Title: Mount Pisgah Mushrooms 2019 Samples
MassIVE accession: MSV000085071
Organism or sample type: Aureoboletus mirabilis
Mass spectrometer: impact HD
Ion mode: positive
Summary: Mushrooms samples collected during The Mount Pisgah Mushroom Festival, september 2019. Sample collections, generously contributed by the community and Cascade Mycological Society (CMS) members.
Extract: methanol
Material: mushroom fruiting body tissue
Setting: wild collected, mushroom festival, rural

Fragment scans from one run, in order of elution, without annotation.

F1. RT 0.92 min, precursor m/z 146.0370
84.014 (53), 89.010 (50), 90.017 (79), 91.025 (999), 92.030 (66), 115.028 (355), 116.032 (69), 117.032 (924), 118.039 (771), 119.043 (71), 127.030 (47), 128.025 (80), 142.042 (66), 143.050 (390), 144.057 (353)

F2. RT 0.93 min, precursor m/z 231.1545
70.033 (207), 72.049 (999), 73.052 (50), 84.052 (46), 84.999 (367), 86.067 (549), 116.044 (213), 127.007 (159), 132.079 (41), 144.060 (46), 169.087 (46)

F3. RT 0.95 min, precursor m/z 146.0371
89.010 (51), 90.018 (110), 91.025 (999), 92.028 (78), 115.028 (287), 116.032 (65), 117.031 (758), 118.040 (619), 127.030 (55), 128.025 (44), 142.042 (59), 143.049 (355), 144.057 (426)

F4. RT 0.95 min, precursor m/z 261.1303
70.034 (65), 84.015 (999), 86.067 (570), 91.025 (61), 102.026 (75), 105.084 (67), 118.039 (96), 130.026 (246), 132.054 (69), 132.079 (179), 142.027 (241), 144.058 (130), 146.037 (325), 152.084 (109), 156.046 (74), 169.066 (148), 170.040 (232), 171.044 (63), 185.080 (59), 188.051 (222), 198.094 (283), 244.102 (111)

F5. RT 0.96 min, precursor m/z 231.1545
70.033 (232), 72.050 (999), 84.998 (224), 86.067 (557), 87.071 (45), 116.044 (240), 127.008 (58), 132.078 (56), 156.056 (65)

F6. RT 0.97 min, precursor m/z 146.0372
89.010 (76), 90.017 (70), 91.025 (999), 92.028 (59), 115.028 (267), 116.033 (62), 117.032 (758), 118.039 (715), 119.042 (48), 127.030 (44), 128.026 (42), 142.040 (46), 143.050 (394), 144.057 (385), 146.036 (51)

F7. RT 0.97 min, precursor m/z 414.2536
95.032 (397), 113.045 (71), 129.078 (69), 158.095 (44), 188.052 (99), 237.144 (87), 279.157 (481), 280.160 (85), 293.174 (52), 309.115 (118), 311.186 (999), 312.188 (205), 338.234 (226), 339.239 (56), 370.261 (435), 371.265 (55)

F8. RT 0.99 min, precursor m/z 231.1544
70.033 (138), 72.049 (999), 84.999 (47), 86.067 (690), 116.045 (205), 127.007 (83), 132.076 (73), 156.059 (52)

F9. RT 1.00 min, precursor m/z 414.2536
95.032 (356), 113.044 (41), 127.009 (54), 129.077 (72), 158.096 (42), 188.052 (107), 237.144 (127), 279.158 (410), 280.161 (103), 293.175 (58), 309.117 (109), 311.185 (999), 312.188 (186), 338.235 (200), 339.237 (54), 370.262 (402), 371.265 (59)

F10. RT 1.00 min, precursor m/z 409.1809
144.058 (47), 146.037 (264), 159.070 (53), 188.052 (999), 189.055 (135), 205.079 (137)

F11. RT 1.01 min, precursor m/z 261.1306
84.015 (999), 86.067 (763), 87.069 (62), 114.030 (93), 115.030 (55), 118.040 (172), 130.026 (245), 132.058 (91), 132.077 (168), 142.027 (213), 143.050 (71), 144.059 (266), 146.037 (465), 152.082 (70), 169.063 (180), 170.038 (166), 170.098 (72), 188.051 (328), 198.093 (352), 201.045 (64), 220.045 (69), 244.104 (73)

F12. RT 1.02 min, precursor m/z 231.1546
70.034 (117), 72.049 (999), 73.053 (55), 84.998 (43), 86.067 (646), 87.070 (61), 116.044 (281), 127.006 (104), 132.077 (98), 173.055 (41)

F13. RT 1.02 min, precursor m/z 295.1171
84.014 (119), 103.027 (71), 107.022 (42), 120.055 (999), 121.059 (75), 131.025 (69), 136.038 (838), 166.065 (132), 186.072 (148), 232.080 (78)

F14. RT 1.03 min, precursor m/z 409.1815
144.058 (56), 146.037 (273), 159.070 (57), 188.051 (999), 189.055 (135), 205.080 (150)

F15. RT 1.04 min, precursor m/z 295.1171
84.014 (144), 103.027 (103), 120.055 (999), 121.059 (84), 130.026 (44), 131.025 (63), 136.038 (875), 166.066 (85), 186.072 (138), 232.082 (77)

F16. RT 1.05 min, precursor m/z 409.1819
144.058 (47), 146.037 (267), 159.070 (60), 188.051 (999), 189.055 (135), 205.079 (143)

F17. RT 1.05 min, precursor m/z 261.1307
84.015 (999), 86.068 (692), 102.028 (63), 114.033 (81), 115.030 (71), 118.039 (171), 130.025 (214), 132.056 (162), 132.077 (222), 142.028 (258), 143.048 (83), 144.058 (186), 146.037 (474), 147.053 (62), 152.086 (122), 170.039 (197), 170.098 (95), 188.052 (276), 198.093 (474), 201.048 (85), 202.125 (138), 244.102 (210)

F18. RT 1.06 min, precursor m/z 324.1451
74.029 (53), 101.044 (82), 120.055 (999), 121.058 (75), 132.058 (53), 158.075 (139), 160.091 (55), 176.088 (244), 177.083 (80), 213.107 (48), 221.111 (374), 222.115 (42), 223.091 (83)

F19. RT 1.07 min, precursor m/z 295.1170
84.015 (165), 103.027 (80), 120.055 (999), 121.059 (68), 131.024 (56), 136.038 (968), 166.065 (122), 186.072 (129), 232.082 (74)

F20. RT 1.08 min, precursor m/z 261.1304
84.015 (999), 86.067 (758), 102.028 (71), 114.030 (65), 118.039 (92), 124.977 (64), 130.025 (231), 132.058 (75), 132.077 (188), 142.027 (228), 144.057 (153), 146.038 (192), 152.087 (125), 159.070 (64), 169.064 (119), 170.042 (188), 170.097 (126), 188.052 (179), 198.095 (263), 201.048 (171), 202.124 (105), 244.105 (91)

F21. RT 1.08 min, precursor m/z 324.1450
74.029 (76), 101.045 (50), 120.055 (999), 121.057 (98), 144.057 (62), 158.075 (158), 160.091 (79), 176.087 (213), 177.084 (68), 221.112 (416), 222.114 (41), 223.091 (81)

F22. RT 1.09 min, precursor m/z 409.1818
144.058 (68), 146.037 (250), 159.070 (46), 188.052 (999), 189.055 (145), 205.079 (150)

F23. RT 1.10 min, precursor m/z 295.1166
84.015 (131), 103.027 (52), 120.055 (857), 121.059 (61), 131.025 (45), 136.038 (999), 166.066 (106), 186.072 (119), 232.081 (62)

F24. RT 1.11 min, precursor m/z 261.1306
84.015 (999), 84.999 (52), 85.017 (47), 86.067 (703), 91.026 (44), 102.026 (103), 118.040 (113), 130.025 (186), 132.057 (49), 132.078 (260), 142.027 (302), 144.058 (102), 146.039 (158), 152.085 (148), 169.064 (138), 170.038 (224), 170.097 (102), 171.043 (53), 188.052 (136), 198.093 (448), 201.046 (88), 244.101 (143)

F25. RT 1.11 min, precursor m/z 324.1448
74.030 (55), 101.043 (94), 120.055 (999), 121.059 (106), 144.059 (71), 158.074 (167), 160.092 (86), 176.087 (225), 177.084 (58), 221.111 (382), 223.091 (56)

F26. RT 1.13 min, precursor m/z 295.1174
84.015 (98), 103.027 (61), 120.055 (676), 121.059 (57), 131.025 (50), 136.038 (999), 166.066 (108), 186.072 (91), 232.081 (57)

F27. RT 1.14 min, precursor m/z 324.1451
101.044 (55), 119.047 (40), 120.056 (999), 121.058 (49), 144.058 (44), 158.075 (151), 160.090 (57), 176.087 (245), 177.086 (65), 213.107 (58), 221.112 (478), 223.092 (74)

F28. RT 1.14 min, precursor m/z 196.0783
79.025 (50), 91.025 (183), 93.039 (51), 95.032 (160), 103.026 (127), 105.042 (121), 107.023 (124), 108.030 (90), 109.038 (48), 117.031 (40), 118.016 (108), 118.039 (647), 119.046 (138), 121.039 (424), 123.055 (72), 133.040 (272), 134.041 (60), 135.044 (259), 137.036 (105), 150.069 (999), 151.071 (69)

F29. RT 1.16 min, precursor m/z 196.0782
91.026 (216), 93.043 (40), 95.031 (218), 103.027 (101), 105.021 (44), 105.042 (159), 107.022 (173), 108.030 (138), 117.031 (103), 118.015 (119), 118.040 (624), 119.046 (201), 121.039 (452), 123.057 (107), 133.040 (287), 135.044 (333), 137.037 (141), 150.069 (999), 161.038 (116)

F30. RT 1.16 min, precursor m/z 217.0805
91.026 (68), 107.032 (78), 127.007 (173), 130.040 (390), 131.048 (151), 142.042 (88), 143.050 (243), 144.058 (767), 145.053 (368), 146.073 (164), 151.011 (105), 154.042 (218), 155.039 (166), 156.051 (165), 157.054 (102), 158.062 (999), 159.065 (60), 165.028 (74), 171.071 (215), 173.088 (269), 184.044 (435), 199.068 (160)

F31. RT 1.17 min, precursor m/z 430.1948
124.991 (48), 127.007 (164), 266.125 (42), 267.103 (70), 291.105 (94), 292.107 (46), 309.115 (750), 310.118 (168), 311.113 (48), 325.112 (54), 327.126 (999), 328.131 (180), 329.126 (62), 343.125 (63), 353.107 (68), 368.192 (92), 386.203 (302), 387.205 (61)

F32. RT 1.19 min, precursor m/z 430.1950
124.993 (44), 127.008 (192), 267.100 (64), 291.103 (64), 309.115 (777), 310.117 (136), 311.113 (44), 327.127 (999), 328.128 (197), 329.127 (56), 343.122 (57), 353.107 (50), 368.195 (105), 371.118 (54), 386.201 (265), 387.206 (60)

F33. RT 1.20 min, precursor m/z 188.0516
91.026 (209), 109.038 (66), 115.027 (455), 116.034 (116), 117.034 (96), 118.039 (999), 119.044 (86), 142.041 (279), 143.049 (608), 144.058 (291), 146.037 (220), 155.042 (41), 170.039 (153)

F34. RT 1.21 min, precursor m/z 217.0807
127.007 (108), 130.040 (197), 131.047 (70), 143.050 (114), 144.058 (999), 145.057 (159), 146.074 (63), 154.043 (102), 155.039 (122), 156.054 (56), 157.055 (48), 158.062 (378), 171.071 (101), 173.088 (154), 184.044 (186), 203.046 (45)

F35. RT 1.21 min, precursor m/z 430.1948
127.008 (203), 267.101 (40), 291.105 (93), 309.116 (669), 310.118 (141), 311.113 (54), 327.126 (999), 328.130 (185), 329.127 (64), 343.124 (47), 353.108 (63), 368.190 (85), 371.118 (44), 386.203 (277), 387.206 (75)

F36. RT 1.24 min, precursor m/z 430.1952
127.007 (154), 291.105 (101), 309.116 (827), 310.118 (159), 311.117 (57), 327.127 (999), 328.130 (242), 329.129 (62), 335.095 (42), 343.124 (52), 353.109 (65), 368.193 (90), 371.117 (41), 386.203 (292), 387.206 (62)

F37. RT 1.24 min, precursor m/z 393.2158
120.056 (72), 144.058 (109), 150.068 (530), 164.087 (232), 170.042 (92), 180.084 (135), 182.097 (130), 194.101 (72), 198.095 (285), 210.095 (130), 212.111 (124), 216.106 (672), 217.110 (112), 230.123 (434), 231.155 (83), 263.162 (146), 307.153 (71), 309.169 (999), 310.174 (144), 339.182 (228), 355.176 (90), 357.192 (304)

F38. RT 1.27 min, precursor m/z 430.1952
127.007 (151), 144.057 (153), 217.081 (78), 291.103 (103), 309.116 (725), 310.120 (169), 311.116 (45), 327.127 (999), 328.131 (189), 329.127 (49), 343.121 (61), 353.109 (58), 368.194 (72), 386.203 (291), 387.205 (65)

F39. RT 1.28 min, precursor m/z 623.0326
289.933 (41), 290.915 (37), 291.924 (37), 331.946 (85), 351.951 (50), 393.965 (166), 413.971 (109), 415.967 (101), 455.983 (141), 457.978 (53), 475.990 (178), 477.985 (305), 540.004 (781), 541.007 (66), 558.014 (294), 623.032 (999)

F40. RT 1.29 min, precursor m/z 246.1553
84.052 (89), 84.998 (999), 86.001 (77), 86.066 (42), 101.032 (45), 117.042 (42), 120.055 (60), 130.977 (46), 144.057 (214), 144.079 (80), 156.055 (104), 169.069 (68), 183.071 (47), 185.063 (43), 187.077 (88), 202.126 (55)

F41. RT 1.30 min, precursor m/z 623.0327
144.057 (61), 289.929 (43), 331.944 (51), 351.950 (99), 393.963 (180), 413.971 (95), 415.965 (109), 455.982 (160), 457.977 (51), 475.990 (174), 477.986 (342), 478.981 (41), 540.004 (921), 541.009 (116), 558.015 (289), 623.031 (999)

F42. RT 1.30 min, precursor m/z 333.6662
84.051 (159), 86.066 (147), 91.026 (86), 119.024 (161), 129.040 (45), 129.077 (560), 136.052 (999), 137.056 (87), 144.057 (201), 145.059 (70), 146.037 (55), 147.022 (85), 170.097 (62), 173.070 (48), 197.109 (53), 215.122 (124), 217.081 (66), 242.172 (46), 244.114 (45), 261.142 (68), 265.101 (66)

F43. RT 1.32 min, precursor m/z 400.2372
95.032 (437), 113.045 (68), 144.058 (117), 156.059 (51), 237.144 (50), 279.158 (478), 280.161 (86), 297.169 (999), 298.173 (173), 313.166 (43), 338.234 (179), 356.245 (416), 357.248 (64)

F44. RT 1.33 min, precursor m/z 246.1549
84.053 (55), 84.999 (999), 130.042 (75), 143.051 (42), 144.057 (99), 144.077 (58), 156.060 (117), 157.055 (46), 187.077 (109), 246.158 (82)

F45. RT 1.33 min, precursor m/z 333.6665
84.050 (142), 86.067 (125), 91.025 (142), 119.024 (150), 129.077 (507), 130.084 (49), 136.052 (999), 137.054 (125), 144.057 (267), 147.021 (72), 173.071 (62), 188.048 (61), 197.111 (94), 199.163 (68), 209.122 (44), 215.121 (106), 217.080 (59), 226.103 (63), 242.170 (51), 244.116 (63), 261.144 (201), 265.102 (85)

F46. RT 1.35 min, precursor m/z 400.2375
95.032 (391), 113.045 (58), 144.058 (103), 279.157 (287), 297.169 (999), 298.171 (127), 338.233 (98), 356.245 (347), 357.248 (54)

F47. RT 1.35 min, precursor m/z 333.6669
84.051 (153), 86.066 (160), 91.025 (100), 102.028 (53), 119.023 (165), 129.078 (558), 130.062 (46), 130.083 (44), 132.077 (53), 136.051 (999), 137.055 (96), 144.059 (253), 145.061 (46), 147.022 (83), 188.054 (66), 197.114 (43), 209.121 (54), 215.122 (145), 217.080 (50), 244.114 (73), 261.141 (154), 265.103 (75)

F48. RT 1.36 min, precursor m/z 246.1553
84.050 (58), 84.999 (999), 130.040 (64), 144.057 (209), 144.077 (105), 156.059 (42), 187.077 (58), 202.125 (47), 246.155 (72)

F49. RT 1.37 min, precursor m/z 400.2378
95.032 (457), 113.045 (101), 144.058 (145), 156.058 (42), 217.080 (41), 229.081 (49), 279.157 (342), 280.160 (44), 297.169 (999), 298.173 (172), 317.141 (64), 338.235 (177), 356.245 (361), 357.250 (73)

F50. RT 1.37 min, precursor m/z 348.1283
86.067 (42), 91.025 (211), 119.024 (235), 125.999 (481), 127.007 (205), 144.057 (163), 162.055 (48), 183.071 (226), 184.079 (65), 185.079 (999), 186.081 (118), 187.073 (50), 217.064 (176), 245.059 (747), 246.063 (126), 261.055 (69), 304.135 (230)

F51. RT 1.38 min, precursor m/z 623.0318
331.944 (89), 351.951 (71), 393.962 (150), 413.970 (102), 415.966 (130), 455.983 (148), 457.982 (49), 475.992 (137), 477.985 (358), 478.981 (47), 540.004 (835), 541.006 (84), 558.016 (272), 623.032 (999)

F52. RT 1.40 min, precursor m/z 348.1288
86.068 (50), 91.025 (172), 119.024 (206), 126.000 (339), 127.008 (169), 144.057 (121), 162.056 (67), 183.073 (135), 184.078 (82), 185.078 (999), 186.080 (64), 187.075 (43), 217.063 (156), 245.060 (767), 246.062 (87), 261.054 (97), 304.136 (240)

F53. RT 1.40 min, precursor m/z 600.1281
127.008 (208), 185.079 (298), 301.017 (142), 325.021 (49), 405.047 (142), 423.060 (203), 451.055 (144), 453.070 (291), 479.050 (693), 480.054 (203), 481.051 (51), 495.052 (63), 497.061 (135), 498.063 (64), 512.148 (175), 513.148 (83), 538.126 (999), 539.131 (342), 540.121 (68), 556.138 (689), 557.140 (248), 558.141 (84)

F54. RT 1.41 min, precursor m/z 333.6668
84.014 (48), 84.051 (177), 86.067 (172), 91.026 (111), 110.045 (54), 118.040 (52), 119.024 (154), 129.078 (616), 136.052 (999), 137.056 (80), 144.057 (310), 147.022 (55), 173.071 (55), 188.052 (64), 189.054 (46), 197.111 (70), 209.120 (89), 215.120 (99), 217.082 (95), 237.118 (49), 261.143 (144), 265.105 (76)

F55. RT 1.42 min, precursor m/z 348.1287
72.049 (69), 86.067 (60), 91.026 (205), 98.985 (55), 119.023 (200), 120.056 (58), 126.000 (564), 127.006 (227), 144.057 (151), 162.056 (56), 171.129 (49), 183.073 (152), 184.078 (80), 185.078 (999), 186.081 (75), 217.063 (139), 245.059 (701), 246.063 (95), 261.055 (73), 304.136 (171)

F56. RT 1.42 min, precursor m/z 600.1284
127.008 (182), 144.058 (89), 185.079 (366), 285.018 (77), 301.016 (260), 405.047 (172), 423.060 (208), 425.073 (73), 451.053 (145), 453.067 (217), 454.075 (103), 479.051 (952), 480.053 (295), 481.053 (84), 497.064 (170), 512.144 (230), 513.154 (111), 538.126 (999), 539.131 (341), 540.125 (101), 556.136 (724), 557.141 (208)

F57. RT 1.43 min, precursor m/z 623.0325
289.929 (48), 331.942 (76), 351.952 (71), 393.963 (179), 413.973 (83), 415.966 (82), 455.982 (158), 457.980 (51), 475.990 (146), 477.985 (300), 540.003 (822), 541.006 (83), 558.015 (253), 623.032 (999)

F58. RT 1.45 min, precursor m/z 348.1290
72.049 (96), 91.025 (207), 119.023 (263), 120.056 (43), 126.000 (507), 127.007 (326), 144.058 (182), 162.057 (72), 170.056 (40), 171.128 (95), 183.072 (217), 184.076 (73), 185.079 (999), 186.082 (72), 187.075 (49), 217.061 (142), 245.059 (822), 246.060 (61), 247.056 (47), 261.056 (81), 289.051 (42), 304.135 (226)

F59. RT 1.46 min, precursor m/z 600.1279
127.007 (243), 185.079 (377), 186.082 (102), 285.018 (68), 301.018 (286), 405.049 (106), 423.058 (202), 451.056 (111), 452.061 (66), 453.070 (193), 479.052 (893), 480.054 (262), 481.049 (85), 497.059 (151), 512.146 (230), 513.152 (93), 538.126 (999), 539.126 (378), 540.123 (96), 556.137 (779), 557.138 (219), 558.139 (70)

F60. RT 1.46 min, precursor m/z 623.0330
269.926 (51), 289.932 (44), 290.915 (46), 331.943 (95), 351.949 (64), 353.948 (49), 393.964 (191), 395.960 (47), 413.971 (128), 415.966 (115), 455.983 (149), 457.978 (43), 475.988 (202), 477.985 (343), 540.005 (855), 541.005 (76), 558.016 (282), 559.017 (39), 623.032 (999)

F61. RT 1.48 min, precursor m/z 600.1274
127.008 (290), 185.079 (398), 186.081 (105), 285.021 (110), 301.016 (275), 405.049 (150), 423.059 (233), 424.062 (91), 451.053 (169), 453.073 (259), 454.071 (105), 479.051 (944), 480.054 (281), 497.063 (190), 512.144 (227), 513.150 (97), 538.125 (999), 539.127 (373), 540.123 (116), 556.136 (851), 557.140 (278), 558.138 (100)

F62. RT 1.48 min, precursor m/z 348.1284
72.049 (55), 86.067 (60), 91.025 (219), 119.024 (215), 120.055 (53), 126.000 (445), 127.008 (178), 144.057 (148), 162.056 (51), 183.072 (220), 184.076 (84), 185.079 (999), 186.080 (100), 187.077 (49), 217.063 (136), 245.059 (806), 246.062 (115), 261.057 (53), 304.134 (145)

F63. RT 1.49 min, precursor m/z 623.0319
289.932 (44), 331.944 (97), 351.953 (55), 353.945 (47), 393.963 (143), 413.970 (90), 415.968 (89), 455.985 (137), 457.979 (60), 475.990 (140), 477.987 (346), 540.004 (830), 541.007 (80), 558.016 (301), 623.032 (999)
